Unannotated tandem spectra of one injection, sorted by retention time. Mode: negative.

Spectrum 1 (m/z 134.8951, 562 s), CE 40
Intense [> 25 %]: 134.8950. Moderate [5–25 %]: 99.9262. Faint [≤ 5 %]: 80.9588, 129.8917.

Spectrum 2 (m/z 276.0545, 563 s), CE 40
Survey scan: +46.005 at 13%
Intense [> 25 %]: 80.9665, 130.0173, 131.0141, 224.8242.

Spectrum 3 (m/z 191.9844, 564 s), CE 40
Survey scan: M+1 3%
Intense [> 25 %]: 59.0141. Moderate [5–25 %]: 107.9270.

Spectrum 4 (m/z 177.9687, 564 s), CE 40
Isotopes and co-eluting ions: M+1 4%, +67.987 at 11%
Intense [> 25 %]: 59.0140.

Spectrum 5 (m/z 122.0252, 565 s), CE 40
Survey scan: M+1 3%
Intense [> 25 %]: 66.0350, 94.0302, 122.0252.

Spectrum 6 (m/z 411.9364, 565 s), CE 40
Intense [> 25 %]: 50.5368, 53.9488, 59.0139, 65.6880, 66.7280, 78.3379, 79.4437, 79.7571, 84.4427, 100.4968, 122.7274, 145.7015.

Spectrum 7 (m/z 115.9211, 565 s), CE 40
Intense [> 25 %]: 99.9261, 115.9210.

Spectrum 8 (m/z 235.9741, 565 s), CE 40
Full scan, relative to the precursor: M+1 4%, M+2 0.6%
Intense [> 25 %]: 59.0140. Moderate [5–25 %]: 191.9845. Faint [≤ 5 %]: 235.9742.

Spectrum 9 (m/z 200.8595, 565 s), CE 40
Intense [> 25 %]: 99.9261, 200.8597. Moderate [5–25 %]: 59.0141.

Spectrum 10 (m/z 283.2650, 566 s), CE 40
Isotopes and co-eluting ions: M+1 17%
Intense [> 25 %]: 283.2650. Faint [≤ 5 %]: 70.8154.

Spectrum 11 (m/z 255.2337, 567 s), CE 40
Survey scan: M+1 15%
Intense [> 25 %]: 255.2337. Faint [≤ 5 %]: 255.1710, 255.3018, 255.3089.

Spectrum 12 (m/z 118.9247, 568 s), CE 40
Intense [> 25 %]: 118.9247. Moderate [5–25 %]: 101.9243. Faint [≤ 5 %]: 64.0410, 99.9262, 102.9299.

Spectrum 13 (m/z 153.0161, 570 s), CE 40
Intense [> 25 %]: 133.0098. Moderate [5–25 %]: 57.9168, 117.8836, 125.8941, 153.0169.

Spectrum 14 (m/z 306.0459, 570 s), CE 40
Intense [> 25 %]: 58.9176, 124.9630, 174.0248, 175.0210, 288.0359.

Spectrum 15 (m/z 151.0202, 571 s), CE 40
Intense [> 25 %]: 131.0143, 132.0137, 136.0169. Moderate [5–25 %]: 67.9031, 83.9576, 104.0896, 118.9000.

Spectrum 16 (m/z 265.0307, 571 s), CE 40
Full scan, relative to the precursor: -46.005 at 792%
Intense [> 25 %]: 131.0140, 133.0094, 142.9255, 167.9048. Moderate [5–25 %]: 132.1392, 149.1246, 221.0235, 265.0298.

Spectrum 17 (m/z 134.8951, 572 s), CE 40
Intense [> 25 %]: 134.8950. Moderate [5–25 %]: 99.9262. Faint [≤ 5 %]: 125.0442.

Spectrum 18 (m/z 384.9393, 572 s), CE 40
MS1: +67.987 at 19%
Intense [> 25 %]: 59.0139, 80.9662, 82.9459, 302.2962.

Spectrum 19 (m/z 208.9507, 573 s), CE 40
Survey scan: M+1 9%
Intense [> 25 %]: 59.0140, 86.9515, 101.1196, 177.1348, 178.9111, 208.9509.

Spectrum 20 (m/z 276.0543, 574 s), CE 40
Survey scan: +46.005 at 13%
Intense [> 25 %]: 54.9986, 130.0176, 131.0141, 142.0543, 142.9253, 145.0289, 258.9528, 276.0556.

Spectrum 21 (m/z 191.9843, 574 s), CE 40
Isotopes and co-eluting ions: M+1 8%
Intense [> 25 %]: 59.0140. Moderate [5–25 %]: 107.9267.

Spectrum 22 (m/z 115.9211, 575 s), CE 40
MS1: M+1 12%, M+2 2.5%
Intense [> 25 %]: 99.9261, 115.9210.

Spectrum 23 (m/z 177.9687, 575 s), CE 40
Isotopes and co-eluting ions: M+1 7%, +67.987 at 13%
Intense [> 25 %]: 59.0140. Moderate [5–25 %]: 90.9237.

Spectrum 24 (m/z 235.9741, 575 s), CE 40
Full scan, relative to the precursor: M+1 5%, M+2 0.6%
Intense [> 25 %]: 59.0140. Moderate [5–25 %]: 191.9845, 235.9741.

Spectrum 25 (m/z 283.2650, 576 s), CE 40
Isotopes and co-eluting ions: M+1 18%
Intense [> 25 %]: 283.2649. Faint [≤ 5 %]: 283.1673, 283.3414.

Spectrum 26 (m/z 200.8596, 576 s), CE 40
Intense [> 25 %]: 99.9261, 200.8597. Moderate [5–25 %]: 59.0140.

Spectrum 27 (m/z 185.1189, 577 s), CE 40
Intense [> 25 %]: 99.9259, 185.1191.

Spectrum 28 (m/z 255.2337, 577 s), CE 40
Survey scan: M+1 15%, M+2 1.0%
Intense [> 25 %]: 255.2337. Faint [≤ 5 %]: 255.1686, 255.3170.

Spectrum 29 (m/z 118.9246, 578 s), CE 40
Intense [> 25 %]: 118.9246. Moderate [5–25 %]: 101.9244. Faint [≤ 5 %]: 99.9260.

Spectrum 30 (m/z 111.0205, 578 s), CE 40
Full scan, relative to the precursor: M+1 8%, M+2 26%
Intense [> 25 %]: 79.0741, 98.1021, 111.0202.

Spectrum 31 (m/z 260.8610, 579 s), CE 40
Intense [> 25 %]: 130.0177, 131.0135, 142.9254, 260.8598. Moderate [5–25 %]: 129.0217, 191.9373, 217.0350, 218.0314, 242.8510, 243.0311.

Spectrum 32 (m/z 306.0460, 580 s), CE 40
Intense [> 25 %]: 174.0251, 175.0211, 262.9995, 288.0345.

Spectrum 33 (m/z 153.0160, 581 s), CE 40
Intense [> 25 %]: 133.0097. Moderate [5–25 %]: 80.9707, 129.9106, 153.0160.

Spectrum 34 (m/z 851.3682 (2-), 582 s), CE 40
Intense [> 25 %]: 127.0517, 128.0357, 180.0783, 237.1361. Moderate [5–25 %]: 123.0569, 124.0405, 138.0563, 140.0840, 153.0668, 167.0463, 167.0826, 180.1137, 184.0736, 184.1091, 194.0955, 198.0896, 241.1677, 255.1472, 805.0533, 815.6641, 823.0761, 829.2466, 878.9152, 882.0918, 887.6501, 891.9246, 899.8429, 1045.5148.

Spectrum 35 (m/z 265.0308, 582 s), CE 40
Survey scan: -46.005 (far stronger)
Intense [> 25 %]: 133.0094, 142.9249, 220.9029, 221.0215, 265.0294.

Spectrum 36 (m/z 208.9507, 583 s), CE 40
Intense [> 25 %]: 178.9111, 208.9503. Moderate [5–25 %]: 59.0141, 107.9266, 193.8736.

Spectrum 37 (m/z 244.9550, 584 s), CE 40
Intense [> 25 %]: 142.9253, 244.9552. Moderate [5–25 %]: 141.9298, 143.9258.

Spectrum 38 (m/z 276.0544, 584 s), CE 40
Intense [> 25 %]: 57.0687, 83.1145, 85.0381, 130.0183, 131.0147, 145.0299, 155.0394, 276.0561.

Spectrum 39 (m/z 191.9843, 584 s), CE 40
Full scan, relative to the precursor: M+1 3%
Intense [> 25 %]: 59.0140.

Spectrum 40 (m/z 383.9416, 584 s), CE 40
Intense [> 25 %]: 59.0138, 207.9793, 235.9744, 356.1012. Moderate [5–25 %]: 73.0114, 93.0205, 164.0669, 233.9374, 360.2553.

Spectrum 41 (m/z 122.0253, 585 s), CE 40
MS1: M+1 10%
Intense [> 25 %]: 66.0351, 94.0301, 122.0250. Moderate [5–25 %]: 101.0498.

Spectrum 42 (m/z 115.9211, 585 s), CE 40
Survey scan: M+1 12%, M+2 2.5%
Intense [> 25 %]: 99.9261, 115.9210.

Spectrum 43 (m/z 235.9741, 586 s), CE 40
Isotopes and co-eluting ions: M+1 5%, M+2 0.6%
Intense [> 25 %]: 59.0140. Moderate [5–25 %]: 191.9846. Faint [≤ 5 %]: 235.9741.

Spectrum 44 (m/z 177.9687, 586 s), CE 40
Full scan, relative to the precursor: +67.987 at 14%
Intense [> 25 %]: 59.0140.

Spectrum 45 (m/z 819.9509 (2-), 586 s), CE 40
Intense [> 25 %]: 127.0519, 128.0357, 180.0786, 237.1355. Moderate [5–25 %]: 113.0364, 123.0564, 124.0408, 140.0833, 141.0677, 153.0675, 180.1156, 184.0728, 184.1103, 198.0901, 241.1680, 255.1485, 647.3132, 809.9186, 811.3754, 827.5745, 836.5024, 896.4370, 908.1389, 914.1685, 927.5561, 941.2344, 951.6591, 1036.0265.

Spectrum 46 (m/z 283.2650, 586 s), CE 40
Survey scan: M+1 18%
Intense [> 25 %]: 283.2650. Faint [≤ 5 %]: 70.8153.

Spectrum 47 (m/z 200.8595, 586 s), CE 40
Intense [> 25 %]: 99.9261, 200.8597. Moderate [5–25 %]: 59.0140.

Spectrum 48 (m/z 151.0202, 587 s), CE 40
Intense [> 25 %]: 131.0141, 132.0134, 136.0165. Moderate [5–25 %]: 107.0511, 118.9001, 151.0217.

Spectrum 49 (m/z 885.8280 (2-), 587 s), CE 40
Intense [> 25 %]: 127.0519, 128.0360, 180.0778, 184.0724, 905.2375. Moderate [5–25 %]: 124.0405, 141.0675, 167.0477, 167.0821, 184.1095, 198.0888, 237.1358, 255.1475, 312.1697, 808.9643, 847.1503, 871.3964, 872.5396, 876.8163, 898.0181, 901.4903, 911.0422, 933.5970, 934.5212, 957.1545, 971.8002, 984.0317, 1020.6098.

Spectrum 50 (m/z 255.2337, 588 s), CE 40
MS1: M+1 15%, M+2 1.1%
Intense [> 25 %]: 255.2337. Faint [≤ 5 %]: 255.1678, 255.3179.

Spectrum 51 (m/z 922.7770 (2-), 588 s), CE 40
Intense [> 25 %]: 127.0515, 128.0357, 180.0804, 198.0894, 307.9431, 401.4146, 794.6944, 818.9385, 903.1735, 905.9280, 914.7039, 918.6711, 927.9456, 963.4490, 965.1628, 994.7871.

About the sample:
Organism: Mus musculus
Instrument: Thermo Q Exactive HF hybrid Orbitrap
Material: anterior cingulate cortex
Genotype: wild type
Strain: FVB129 (wild-type control for FMR1)
Sample: treatment: WT
Dataset: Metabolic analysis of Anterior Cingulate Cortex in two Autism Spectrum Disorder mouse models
